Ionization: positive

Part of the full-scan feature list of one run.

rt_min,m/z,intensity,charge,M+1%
0.14,182.973,1.7e1,-,-
0.14,130.969,4.8e1,-,-
0.17,112.960,1.9e1,-,-
0.18,130.966,6.1e1,-,-
0.18,128.955,5.2e1,-,-
0.18,258.895,1.7e1,-,-
0.23,186.959,3.9e1,-,-
0.23,117.938,2.7e1,-,-
0.27,258.889,2.0e1,-,-
0.28,113.966,5.8e1,-,-
0.28,117.935,2.7e1,-,-
0.30,143.961,3.4e1,-,-
0.34,186.956,3.3e1,-,-
0.36,113.964,5.1e1,-,-
0.37,130.968,5.7e1,-,-
0.38,186.960,3.2e1,-,-
0.43,145.933,2.8e1,-,-
0.46,139.965,2.0e1,-,-
0.49,145.929,3.1e1,-,-
0.49,143.961,2.4e1,-,-
0.51,128.953,5.0e1,-,-
0.52,142.957,2.0e1,-,-
0.56,130.970,4.6e1,-,-
0.60,128.950,4.9e1,-,-
0.63,143.964,2.6e1,-,-
0.63,117.936,2.4e1,-,-
0.65,145.936,2.6e1,-,-
0.66,113.963,4.5e1,-,-
0.66,128.954,3.7e1,-,-
0.68,146.167,5.5e1,-,-
0.70,129.025,4.4e1,-,-
0.70,116.989,4.2e1,-,-
0.70,867.829,2.9e1,-,-
0.71,869.834,8.0e1,-,-
0.71,583.893,7.2e1,-,-
0.71,451.906,5.5e1,-,-
0.71,784.825,4.9e1,-,-
0.71,301.904,4.7e1,-,-
0.71,682.835,4.7e1,-,-
0.71,297.944,4.1e1,-,-
0.71,123.044,2.9e1,-,-
0.71,569.855,2.8e1,-,-
0.71,636.824,2.2e1,-,-
0.72,614.875,8.4e1,-,-
0.72,584.896,8.1e1,1,60
0.72,755.842,7.9e1,-,-
0.72,450.900,7.5e1,-,-
0.72,582.895,7.4e1,-,-
0.72,215.917,7.1e1,-,-
0.72,556.870,7.0e1,-,-
0.72,497.913,6.7e1,-,-
0.72,496.907,6.7e1,-,-
0.72,726.867,6.4e1,-,-
0.72,615.869,6.2e1,-,-
0.72,786.798,5.5e1,-,-
0.72,185.963,5.3e1,-,-
0.72,110.316,4.8e1,-,-
0.72,110.262,4.7e1,-,-
0.72,327.897,4.4e1,-,-
0.72,872.822,4.2e1,-,-
0.72,482.857,4.2e1,-,-
0.72,683.827,4.1e1,-,-
0.72,568.856,3.7e1,-,-
0.72,110.680,3.5e1,-,-
0.72,367.877,3.4e1,-,-
0.72,242.005,3.4e1,-,-
0.72,117.947,2.9e1,-,-
0.72,536.891,2.8e1,-,-
0.72,130.018,2.6e1,-,-
0.72,105.005,2.5e1,-,-
0.72,149.954,2.3e1,-,-
0.72,999.793,2.3e1,-,-
0.72,110.543,2.0e1,-,-
0.73,441.880,7.7e1,-,-
0.73,498.913,7.4e1,-,-
0.73,263.935,5.2e1,-,-
0.73,899.803,4.8e1,-,-
0.73,675.826,4.5e1,-,-
0.73,840.838,3.4e1,-,-
0.73,678.833,2.6e1,-,-
0.73,872.310,1.7e1,-,-
0.74,256.944,6.6e1,-,-
0.74,452.903,5.6e1,-,-
0.74,704.796,4.4e1,-,-
0.74,100.025,4.3e1,-,-
0.74,984.817,2.8e1,-,-
0.74,866.838,2.6e1,-,-
0.74,636.813,2.4e1,-,-
0.74,771.825,2.0e1,-,-
0.74,696.878,1.9e1,-,-
0.84,336.951,3.7e1,-,-
0.85,134.047,6.4e1,-,-
0.85,223.977,3.1e1,-,-
0.86,252.976,6.7e1,-,-
0.86,131.054,4.6e1,-,-
0.87,177.064,4.4e1,-,-
0.91,265.017,6.3e1,-,-
0.91,111.044,4.3e1,-,-
0.92,432.175,5.9e1,-,-
0.92,1227.391,4.7e1,-,-
0.93,696.226,6.9e1,2,91
0.93,187.108,6.2e1,-,-
0.93,1921.094,4.1e1,-,-
0.93,129.061,2.3e1,-,-
0.94,163.062,7.3e1,-,-
0.94,279.050,6.5e1,-,-
0.94,645.175,5.0e1,-,-
0.94,448.171,4.9e1,-,-
0.94,381.546,3.5e1,-,-
0.95,261.042,7.6e1,-,-
0.95,247.045,7.3e1,-,-
0.95,322.084,5.8e1,-,-
0.95,462.192,5.2e1,-,-
0.95,837.148,4.3e1,-,-
0.95,715.136,2.4e1,-,-
0.96,134.044,4.6e1,-,-
0.96,1201.241,7.1e1,-,-
0.96,805.178,7.0e1,-,-
0.96,499.112,4.2e1,-,-
0.96,1239.206,4.1e1,-,-
0.96,874.108,2.4e1,-,-
0.97,843.156,5.0e1,-,-
0.98,553.058,4.1e1,-,-
1.00,147.079,4.5e1,-,-
1.00,157.013,2.4e1,-,-
1.00,494.024,1.9e1,-,-
1.01,613.153,4.2e1,-,-
1.01,501.032,4.3e1,-,-
1.01,723.203,2.7e1,-,-
1.01,624.062,1.8e1,-,-
1.02,280.951,7.1e1,-,-
1.02,243.999,4.6e1,-,-
1.02,489.202,3.8e1,-,-
1.03,184.073,1.8e1,-,-
1.03,175.121,1.7e1,-,-
1.04,169.013,6.2e1,-,-
1.05,227.019,5.3e1,-,-
1.05,244.989,4.8e1,-,-
1.05,348.072,3.7e1,-,-
1.06,143.035,1.8e1,-,-
1.07,258.119,2.2e1,-,-
1.07,247.043,4.4e1,-,-
1.07,613.172,2.2e1,-,-
1.08,127.042,2.3e1,-,-
1.09,275.997,3.0e1,-,-
1.10,157.009,3.0e1,-,-
1.13,277.974,4.6e1,-,-
1.13,134.044,2.7e1,-,-
1.13,321.969,2.4e1,-,-
1.13,127.038,2.1e1,-,-
1.13,499.116,2.0e1,-,-
1.16,141.959,1.7e1,-,-
1.18,543.138,4.7e1,-,-
1.21,362.999,5.4e1,-,-
1.21,325.039,4.7e1,-,-
1.21,247.043,3.4e1,-,-
1.21,305.148,1.7e1,-,-
1.21,138.059,1.7e1,-,-
1.23,383.086,5.2e1,1,20
1.23,147.078,3.1e1,-,-
1.23,396.036,3.1e1,-,-
1.25,158.962,2.9e1,-,-
1.25,127.042,2.4e1,-,-
1.25,113.965,1.8e1,-,-
1.26,383.078,4.6e1,-,-
1.26,396.045,3.2e1,-,-
1.27,245.124,1.7e1,-,-
1.28,277.104,7.5e1,-,-
1.29,129.024,2.0e1,-,-
1.29,130.967,1.8e1,-,-
1.29,141.959,3.2e1,-,-
1.30,460.202,4.5e1,-,-
1.31,152.057,5.9e1,-,-
1.31,356.159,2.8e1,-,-
1.32,136.061,7.7e1,-,-
1.34,124.040,3.7e1,-,-
1.34,307.085,1.7e1,-,-
1.35,157.012,3.8e1,-,-
1.36,393.985,5.7e1,-,-
1.37,242.992,5.7e1,-,-
1.37,111.010,2.9e1,-,-
1.38,335.945,2.2e1,-,-
1.38,128.953,1.8e1,-,-
1.38,113.965,1.8e1,-,-
1.40,268.963,1.8e1,-,-
1.40,102.055,1.7e1,-,-
1.41,134.039,2.2e1,-,-
1.42,419.972,6.3e1,-,-
1.44,104.053,5.8e1,-,-
1.45,348.069,7.4e1,-,-
1.45,134.043,1.8e1,-,-
1.46,123.049,3.3e1,-,-
1.46,347.980,2.7e1,-,-
1.48,141.018,6.3e1,-,-
1.48,277.030,3.4e1,-,-
1.49,125.025,7.6e1,-,-
1.49,405.984,7.1e1,-,-
1.49,464.986,3.0e1,-,-
1.49,463.999,2.8e1,-,-
1.49,187.025,2.7e1,-,-
1.50,143.034,7.4e1,-,-
1.50,222.062,6.3e1,-,-
1.50,123.007,2.9e1,-,-
1.50,445.982,2.6e1,-,-
1.51,409.028,4.4e1,-,-
1.51,157.014,7.4e1,-,-
1.51,215.018,6.3e1,-,-
1.51,407.028,4.4e1,-,-
1.51,189.120,4.2e1,-,-
1.51,335.957,3.2e1,-,-
1.51,366.994,2.6e1,-,-
1.52,111.008,8.2e1,-,-
1.52,215.014,7.2e1,-,-
1.52,130.048,6.6e1,-,-
1.52,147.030,5.1e1,-,-
1.52,407.035,4.3e1,-,-
1.52,338.182,3.9e1,-,-
1.52,874.952,2.1e1,-,-
1.52,441.982,2.1e1,-,-
1.53,406.151,5.2e1,-,-
1.53,187.107,3.7e1,-,-
1.53,175.111,3.0e1,-,-
1.53,201.955,2.2e1,-,-
1.54,673.193,5.7e1,-,-
1.54,263.965,3.6e1,-,-
1.56,130.968,1.9e1,-,-
1.58,113.966,2.2e1,-,-
1.60,141.961,4.8e1,-,-
1.61,182.079,2.1e1,-,-
1.62,256.132,5.0e1,-,-
1.63,211.966,2.1e1,-,-
1.64,228.968,3.6e1,-,-
1.65,104.112,2.1e1,-,-
1.67,170.085,3.1e1,-,-
1.67,128.952,2.9e1,-,-
1.69,113.967,2.6e1,-,-
1.69,381.076,2.0e1,-,-
1.71,158.963,4.3e1,-,-
1.74,141.958,6.5e1,-,-
1.75,147.050,2.4e1,-,-
1.78,128.956,3.3e1,-,-
1.79,277.024,2.1e1,-,-
1.82,696.083,7.6e1,1,48
1.82,385.088,6.0e1,-,-
1.82,158.961,4.2e1,-,-
1.82,278.570,2.4e1,-,-
1.82,257.564,1.8e1,-,-
1.83,816.275,3.0e1,-,-
1.83,310.134,2.3e1,-,-
1.83,169.017,1.8e1,-,-
1.84,113.035,8.1e1,-,-
1.84,148.060,1.9e1,-,-
1.88,166.062,7.1e1,-,-
1.88,119.050,5.3e1,-,-
1.88,205.118,3.5e1,-,-
1.88,524.192,3.3e1,-,-
1.89,130.052,7.4e1,-,-
1.89,290.976,4.9e1,-,-
1.89,189.959,4.4e1,-,-
1.89,113.963,3.1e1,-,-
1.89,215.982,1.8e1,-,-
1.89,219.135,6.7e1,-,-
1.89,485.130,4.7e1,-,-
1.89,152.056,4.5e1,-,-
1.89,275.014,4.4e1,-,-
1.89,279.109,2.8e1,-,-
1.91,247.135,5.6e1,-,-
1.92,159.026,2.3e1,-,-
1.93,233.152,5.7e1,-,-
1.93,142.050,4.6e1,-,-
1.93,188.055,2.2e1,-,-
1.94,205.036,7.5e1,-,-
1.94,169.014,5.5e1,-,-
1.95,780.318,2.9e1,-,-
1.96,349.071,8.1e1,-,-
1.98,121.067,3.3e1,-,-
1.99,241.152,5.9e1,-,-
2.00,158.964,4.6e1,-,-
2.01,130.970,2.4e1,-,-
2.02,116.072,4.2e1,-,-
2.05,288.208,4.0e1,-,-
2.05,193.127,2.5e1,-,-
2.05,474.228,2.5e1,-,-
2.05,478.241,1.8e1,-,-
2.06,186.080,1.8e1,-,-
2.08,261.053,2.1e1,-,-
2.12,186.959,2.2e1,-,-
2.16,422.118,4.1e1,-,-
2.16,478.107,5.1e1,-,-
2.18,203.141,2.8e1,-,-
2.20,420.116,3.0e1,-,-
2.21,568.141,5.4e1,-,-
2.21,175.090,2.3e1,-,-
2.21,186.964,2.0e1,-,-
2.22,128.952,4.2e1,-,-
2.22,317.181,2.2e1,-,-
2.27,306.045,3.5e1,-,-
2.27,177.104,2.7e1,-,-
2.27,491.208,2.9e1,-,-
2.30,356.030,3.0e1,-,-
2.32,189.123,7.0e1,-,-
2.32,388.224,2.9e1,-,-
2.35,141.960,4.6e1,-,-
2.35,186.960,2.7e1,-,-
2.37,179.050,3.3e1,-,-
2.38,203.057,2.8e1,-,-
2.39,166.082,2.0e1,-,-
2.40,158.963,8.1e1,-,-
2.41,128.951,4.4e1,-,-
2.41,111.018,2.2e1,-,-
2.43,336.061,3.0e1,-,-
2.44,169.050,5.4e1,-,-
2.44,114.970,1.8e1,-,-
2.46,130.968,4.8e1,-,-
2.46,120.081,1.8e1,-,-
2.47,130.963,4.0e1,-,-
2.49,318.185,2.6e1,-,-
2.49,452.168,2.9e1,-,-
2.49,443.155,1.9e1,-,-
2.51,189.953,5.6e1,-,-
2.51,171.026,4.4e1,-,-
2.53,219.969,6.9e1,-,-
2.53,175.983,2.0e1,-,-
2.55,103.053,6.4e1,-,-
2.55,532.109,2.0e1,-,-
2.58,188.039,3.5e1,-,-
2.59,395.139,3.6e1,-,-
2.60,344.094,5.5e1,-,-
2.60,260.162,2.6e1,-,-
2.60,288.192,2.3e1,-,-
2.60,745.377,5.1e1,-,-
2.60,348.170,1.7e1,-,-
2.61,434.168,4.4e1,-,-
2.63,130.970,4.3e1,-,-
2.65,422.166,4.5e1,-,-
2.65,155.030,3.9e1,-,-
2.65,390.196,2.6e1,-,-
2.66,370.001,6.2e1,-,-
2.66,308.090,5.3e1,-,-
2.66,137.025,2.7e1,-,-
2.66,382.168,4.7e1,-,-
2.66,195.126,4.0e1,-,-
2.66,111.022,2.5e1,-,-
2.66,132.106,2.3e1,-,-
2.67,141.958,3.9e1,-,-
2.67,227.102,3.1e1,-,-
2.70,233.152,3.7e1,-,-
2.71,422.159,5.8e1,-,-
2.71,184.099,1.9e1,-,-
2.73,173.129,5.1e1,-,-
2.74,158.080,2.3e1,-,-
2.75,141.961,5.4e1,-,-
2.76,279.135,7.7e1,-,-
2.77,166.092,1.7e1,-,-
2.77,112.954,1.7e1,-,-
2.79,260.167,6.6e1,-,-
2.79,242.156,4.4e1,-,-
2.79,243.135,4.4e1,-,-
2.79,405.156,3.4e1,-,-
2.79,517.223,2.0e1,-,-
2.80,186.960,2.8e1,-,-
2.80,288.191,1.9e1,-,-
2.82,128.951,4.3e1,-,-
2.84,111.019,2.3e1,-,-
2.85,159.029,2.6e1,-,-
2.85,157.134,2.2e1,-,-
2.85,234.156,1.9e1,-,-
2.87,219.050,7.7e1,-,-
2.87,132.101,4.1e1,-,-
2.90,186.961,3.2e1,-,-
2.91,130.967,5.7e1,-,-
2.91,360.215,3.8e1,-,-
2.92,363.158,7.7e1,-,-
2.93,335.112,6.6e1,-,-
2.93,328.192,3.5e1,-,-
2.93,314.183,2.7e1,-,-
2.94,135.103,5.1e1,-,-
2.94,145.931,1.8e1,-,-
2.95,115.966,1.8e1,-,-
2.96,141.959,4.1e1,-,-
2.98,359.230,3.3e1,-,-
2.99,235.063,2.9e1,-,-
3.02,128.952,4.8e1,-,-
3.04,186.957,2.9e1,-,-
3.04,450.147,2.6e1,-,-
3.07,501.129,3.5e1,-,-
3.08,111.022,2.5e1,-,-
3.10,253.119,6.1e1,-,-
3.10,235.145,5.9e1,-,-
3.11,130.967,4.7e1,-,-
3.12,379.137,3.1e1,-,-
3.12,230.153,1.9e1,-,-
3.14,157.084,3.8e1,-,-
3.15,450.207,6.5e1,-,-
3.15,700.167,3.7e1,-,-
3.15,294.145,1.9e1,-,-
3.17,700.148,5.3e1,-,-
3.18,128.952,5.3e1,-,-
3.18,288.191,2.4e1,-,-
3.20,146.060,5.1e1,-,-
